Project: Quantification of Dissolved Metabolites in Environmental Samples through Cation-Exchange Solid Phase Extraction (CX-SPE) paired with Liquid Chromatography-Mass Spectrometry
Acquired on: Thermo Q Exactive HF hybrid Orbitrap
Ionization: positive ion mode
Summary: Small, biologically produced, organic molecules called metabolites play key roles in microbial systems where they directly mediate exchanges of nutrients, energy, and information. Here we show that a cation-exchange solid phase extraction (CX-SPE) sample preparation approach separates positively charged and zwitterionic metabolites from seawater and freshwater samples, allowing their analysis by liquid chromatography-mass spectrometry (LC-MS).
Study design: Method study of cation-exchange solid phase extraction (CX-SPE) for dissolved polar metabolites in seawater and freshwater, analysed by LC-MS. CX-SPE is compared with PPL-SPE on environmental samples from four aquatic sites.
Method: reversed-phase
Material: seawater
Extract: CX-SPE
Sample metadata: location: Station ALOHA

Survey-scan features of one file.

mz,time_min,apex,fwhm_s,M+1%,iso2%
181.557,9.01,1.6e5,3,-,-
210.056,9.01,1.3e5,3,33,-
194.081,9.01,1.1e5,3,-,-
172.043,9.01,1.1e5,3,-,-
382.238,9.01,9.3e4,3,-,-
367.086,9.01,4.0e5,3,19,-
247.169,9.01,1.9e5,5,20,-
300.160,9.01,1.6e5,5,-,-
403.133,9.01,1.3e5,3,36,-
124.041,9.01,1.3e5,6,-,-
215.583,9.01,1.1e5,3,-,-
267.196,9.01,1.0e5,10,-,-
302.107,9.01,9.8e4,2,-,-
253.126,9.03,4.6e5,4,15,-
270.152,9.03,9.6e4,4,-,-
223.075,9.03,4.0e5,3,15,-
298.184,9.03,1.4e5,3,-,-
207.580,9.03,1.1e5,4,-,-
188.563,9.04,4.4e5,14,-,-
343.133,9.04,9.2e4,3,-,-
285.112,9.05,1.0e5,4,-,-
277.162,9.05,1.0e5,4,-,-
437.044,9.05,9.1e4,8,-,-
318.281,9.05,8.5e4,4,-,-
255.102,9.06,4.0e5,3,16,-
239.107,9.06,1.2e5,4,-,-
158.981,9.06,1.1e5,340,-,-
168.010,9.06,8.2e4,329,-,-
287.164,9.08,1.6e5,25,24,-
344.153,9.08,8.7e4,3,-,-
327.008,9.08,8.1e4,3,-,-
436.122,9.09,3.1e5,3,28,-
515.096,9.09,1.4e5,3,32,-
124.041,9.10,1.2e5,5,-,-
239.559,9.10,8.6e4,3,-,-
251.107,9.10,1.2e5,4,-,-
209.190,9.11,1.5e5,5,-,-
158.154,9.11,1.4e5,6,-,-
221.575,9.11,1.0e5,2,35,-
393.286,9.12,2.6e5,3,22,-
272.222,9.12,1.4e5,4,-,-
421.318,9.12,1.1e5,3,-,-
326.175,9.12,9.3e4,3,-,-
376.260,9.12,1.5e5,3,25,-
184.003,9.12,1.2e5,372,-,-
272.259,9.12,9.2e4,8,-,-
208.615,9.12,7.9e4,5,-,-
253.086,9.14,9.6e4,5,-,-
271.097,9.15,1.1e5,5,-,-
277.122,9.15,1.1e5,5,-,-
289.180,9.16,1.1e5,18,-,-
460.212,9.16,1.1e5,4,35,-
376.158,9.16,1.0e5,3,-,-
348.127,9.16,9.6e4,3,-,-
331.100,9.16,8.0e4,4,-,-
284.222,9.17,1.2e5,6,-,-
234.185,9.17,8.0e4,6,-,-
267.138,9.17,7.9e4,4,-,-
173.030,9.17,5.0e5,281,-,-
229.123,9.17,8.5e4,4,-,-
306.207,9.18,1.1e5,3,-,-
205.122,9.19,9.7e4,6,-,-
339.153,9.20,3.9e5,4,20,-
295.191,9.21,2.7e5,4,20,-
289.176,9.21,2.5e5,3,17,-
334.234,9.21,2.0e5,3,25,-
303.159,9.21,1.9e5,4,-,-
440.171,9.21,1.8e5,5,32,-
259.165,9.21,1.6e5,3,-,-
311.158,9.21,1.1e5,3,-,-
448.218,9.21,3.9e5,3,21,-
331.133,9.21,2.3e5,6,25,-
476.250,9.21,1.8e5,3,25,-
453.174,9.21,9.6e4,4,34,-
431.192,9.22,1.1e5,3,32,-
309.112,9.22,8.3e4,3,-,-
141.014,9.23,9.4e4,323,-,-
251.107,9.23,1.6e5,3,-,-
257.154,9.23,7.8e4,27,-,-
253.086,9.24,2.1e5,4,19,-
269.117,9.24,1.8e5,3,-,-
124.041,9.26,1.2e5,10,-,-
106.029,9.26,9.6e4,112,-,-
217.122,9.27,1.7e5,4,14,-
166.065,9.27,1.4e5,342,-,-
289.144,9.29,2.2e5,6,-,-
283.133,9.29,1.8e5,4,25,-
276.102,9.29,1.4e5,3,28,-
265.122,9.29,1.3e5,3,-,-
124.041,9.30,1.2e5,16,-,-
460.195,9.31,1.3e5,6,33,-
188.564,9.32,4.1e5,1,-,-
249.128,9.32,1.4e5,4,20,-
261.091,9.32,9.2e4,3,-,-
95.050,9.33,3.7e5,16,8,-
188.563,9.34,4.1e5,8,-,-
272.259,9.35,4.5e5,4,16,-
304.191,9.37,2.1e5,4,16,-
498.176,9.37,1.2e5,5,34,-
278.248,9.39,2.6e5,9,20,-
197.096,9.40,9.3e4,4,-,-
348.217,9.42,3.6e5,3,22,-
255.138,9.42,1.7e5,3,-,-
341.117,9.42,8.3e4,3,-,-
303.159,9.42,1.7e5,7,23,-
170.096,9.42,1.5e5,4,-,-
222.104,9.42,1.3e5,3,-,-
403.133,9.42,1.3e5,3,-,-
382.238,9.42,1.1e5,2,-,-
202.070,9.43,4.9e5,3,26,-
408.112,9.43,1.4e5,3,29,-
210.056,9.43,8.6e4,3,-,-
382.057,9.43,5.0e5,5,21,8
194.081,9.43,9.7e4,3,-,-
288.253,9.45,2.4e5,4,-,-
472.212,9.45,1.3e5,4,41,-
266.179,9.45,9.5e4,3,-,-
392.243,9.46,3.4e5,3,26,-
488.226,9.46,2.9e5,6,24,-
301.180,9.46,2.3e5,4,29,-
437.175,9.46,1.1e5,4,32,-
294.210,9.46,8.2e4,3,-,-
447.199,9.48,8.1e4,6,-,-
188.563,9.48,3.6e5,4,-,-
275.201,9.48,8.0e4,17,-,-
299.128,9.49,8.1e4,5,-,-
436.270,9.50,1.4e5,3,-,-
410.052,9.50,1.1e5,3,-,-
299.164,9.51,7.8e4,7,-,-
265.180,9.52,1.1e5,3,-,-
410.160,9.52,8.7e4,6,-,-
229.159,9.53,1.6e5,4,19,-
234.185,9.53,1.6e5,3,-,-
297.149,9.55,3.1e5,4,20,-
279.138,9.55,2.9e5,3,17,-
124.041,9.55,1.1e5,4,-,-
251.143,9.55,8.3e4,7,-,-
242.121,9.56,1.0e5,3,-,-
430.202,9.56,2.9e5,4,32,-
259.133,9.56,1.9e5,3,19,-
315.196,9.56,1.6e5,5,25,-
568.349,9.56,9.9e4,3,33,-
267.091,9.57,1.4e5,4,35,-
223.064,9.57,8.9e4,3,-,-
119.086,9.58,1.3e5,3,-,-
214.253,9.58,1.0e5,5,-,-
437.194,9.58,3.5e5,3,22,-
514.317,9.58,2.5e5,3,34,-
268.109,9.58,1.3e5,3,-,-
124.041,9.59,1.1e5,4,-,-
281.138,9.59,9.5e4,3,-,-
153.993,9.59,8.5e4,307,-,-
103.038,9.59,1.1e5,275,-,-
247.596,9.59,1.1e5,3,-,-
303.196,9.60,1.2e5,5,24,-
440.171,9.61,9.3e4,4,-,-
305.115,9.61,1.2e5,3,-,-
206.599,9.62,1.1e5,3,-,-
202.070,9.62,8.9e4,4,-,-
403.133,9.62,8.1e4,3,-,-
233.154,9.62,1.7e5,3,22,-
380.186,9.62,8.0e4,4,-,-
227.112,9.63,1.5e5,3,27,-
402.109,9.63,1.4e5,3,-,-
352.155,9.63,1.2e5,4,-,-
231.138,9.64,1.3e5,5,-,-
277.216,9.64,1.0e5,5,-,-
309.149,9.64,8.8e4,5,-,-
219.113,9.64,1.4e5,3,-,-
188.563,9.65,2.9e5,1,-,-
297.073,9.65,1.7e5,5,-,-
534.255,9.65,2.6e5,3,27,-
517.229,9.65,1.0e5,3,-,-
562.287,9.65,9.4e4,3,33,-
539.211,9.66,8.2e4,4,-,-
327.159,9.67,1.6e5,3,19,-
124.041,9.68,1.0e5,3,-,-
188.564,9.68,3.2e5,2,-,-
171.006,9.68,2.5e5,379,-,-
261.185,9.68,1.2e5,4,-,-
404.265,9.70,1.5e5,9,-,-
256.227,9.70,9.6e4,7,-,-
468.166,9.70,8.4e4,5,-,-
188.563,9.70,3.4e5,3,-,-
275.164,9.70,1.6e5,3,22,-
355.238,9.71,3.4e5,3,27,-
215.082,9.72,1.0e5,4,-,-
219.138,9.72,1.1e5,3,24,-
299.258,9.72,1.1e5,3,-,-
281.248,9.72,1.0e5,3,-,-
102.533,9.73,4.6e5,368,6,-
474.210,9.73,3.2e5,5,23,-
222.584,9.73,2.8e5,3,25,-
305.115,9.73,1.1e5,3,-,-
313.235,9.73,1.1e5,2,-,-
308.280,9.74,4.0e5,3,18,-
279.207,9.74,2.9e5,4,18,-
332.149,9.74,2.4e5,4,15,-
291.253,9.74,2.2e5,3,16,-
293.117,9.74,2.0e5,3,20,-
